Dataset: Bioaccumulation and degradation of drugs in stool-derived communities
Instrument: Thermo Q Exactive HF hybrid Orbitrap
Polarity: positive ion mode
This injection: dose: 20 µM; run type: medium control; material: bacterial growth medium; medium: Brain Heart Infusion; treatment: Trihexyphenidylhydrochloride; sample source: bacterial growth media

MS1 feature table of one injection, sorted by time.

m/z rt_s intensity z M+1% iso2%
359.208 125 7.1e5 - - -
154.109 125 6.7e5 - - -
106.087 125 6.2e5 - - -
172.108 125 5.5e5 - - -
273.144 125 5.1e5 - - -
408.249 125 4.9e5 - - -
150.066 125 4.8e5 - - -
243.080 125 4.2e5 - - -
126.091 125 3.7e5 - - -
314.092 125 4.2e6 - - -
273.127 125 3.1e6 1 13 -
377.146 125 2.8e6 1 17 -
210.113 125 1.8e6 - - -
319.165 125 1.6e6 1 24 -
172.097 125 1.4e6 - - -
270.218 125 1.0e6 - - -
414.224 125 9.2e5 - - -
285.155 125 5.5e5 - - -
708.430 125 5.3e5 1 36 -
355.187 125 4.6e5 - - -
742.450 125 3.9e5 - - -
411.224 125 3.7e5 - - -
317.152 125 3.5e5 - - -
148.060 125 3.5e5 - - -
252.182 126 1.3e6 - - -
143.118 126 8.8e5 - - -
337.223 126 8.6e5 - - -
90.092 126 7.1e5 - - -
643.382 126 5.1e5 - - -
304.202 126 4.9e5 - - -
388.292 126 1.8e6 1 21 -
199.144 126 1.6e6 - - -
159.113 126 1.5e6 - - -
176.128 126 1.4e6 - - -
226.155 126 9.3e5 - - -
218.139 126 7.8e5 - - -
147.076 126 7.1e5 - - -
154.098 126 6.8e5 - - -
280.166 126 6.3e5 - - -
595.381 126 4.0e5 - - -
205.097 126 4.0e5 - - -
132.113 126 4.7e6 - - -
485.345 126 3.8e6 1 33 -
564.351 126 3.0e6 1 24 -
215.139 126 1.4e6 - - -
739.414 126 1.2e6 - - -
234.112 126 1.2e6 - - -
247.129 126 6.1e5 - - -
81.046 126 5.8e5 - - -
215.085 126 5.8e5 - - -
214.155 126 5.3e5 - - -
459.263 126 4.9e5 - - -
82.052 126 4.2e5 - - -
217.108 126 4.1e5 - - -
204.123 126 3.3e5 - - -
269.088 127 4.6e6 1 11 -
407.239 127 3.5e6 1 19 -
231.116 127 2.8e6 - - -
110.071 127 2.6e6 - - -
503.200 127 2.0e6 - - -
443.250 127 1.5e6 - - -
213.087 127 1.4e6 - - -
576.350 127 1.3e6 - - -
256.202 127 1.2e6 - - -
449.274 127 1.1e6 - - -
82.054 127 1.0e6 - - -
447.260 127 7.4e5 1 43 -
465.248 127 5.9e5 - - -
293.233 127 5.4e5 - - -
104.071 127 4.9e5 - - -
327.141 127 4.8e5 - - -
302.171 127 4.4e5 - - -
562.335 127 1.3e6 1 41 -
649.332 127 1.0e6 - - -
150.078 127 9.9e5 - - -
282.193 127 9.7e5 - - -
271.165 127 9.1e5 - - -
673.319 127 8.9e5 - - -
350.207 127 7.9e5 - - -
134.118 127 7.2e5 - - -
89.060 127 5.9e5 - - -
482.298 127 5.2e5 - - -
249.160 127 4.5e5 - - -
267.134 127 4.1e5 - - -
210.058 127 3.6e5 - - -
69.706 127 3.6e5 - - -
238.192 128 2.9e6 1 18 -
287.171 128 1.2e6 - - -
314.179 128 1.2e6 2 58 -
233.103 128 8.1e5 - - -
69.705 128 6.9e5 - - -
226.119 128 5.1e5 - - -
156.835 128 3.9e5 - - -
387.260 128 3.5e5 - - -
140.090 128 4.5e6 - - -
357.229 128 3.9e6 1 26 -
195.161 128 3.2e6 1 14 -
169.097 128 2.8e6 - - -
694.413 128 7.6e5 - - -
304.177 128 4.4e6 1 19 -
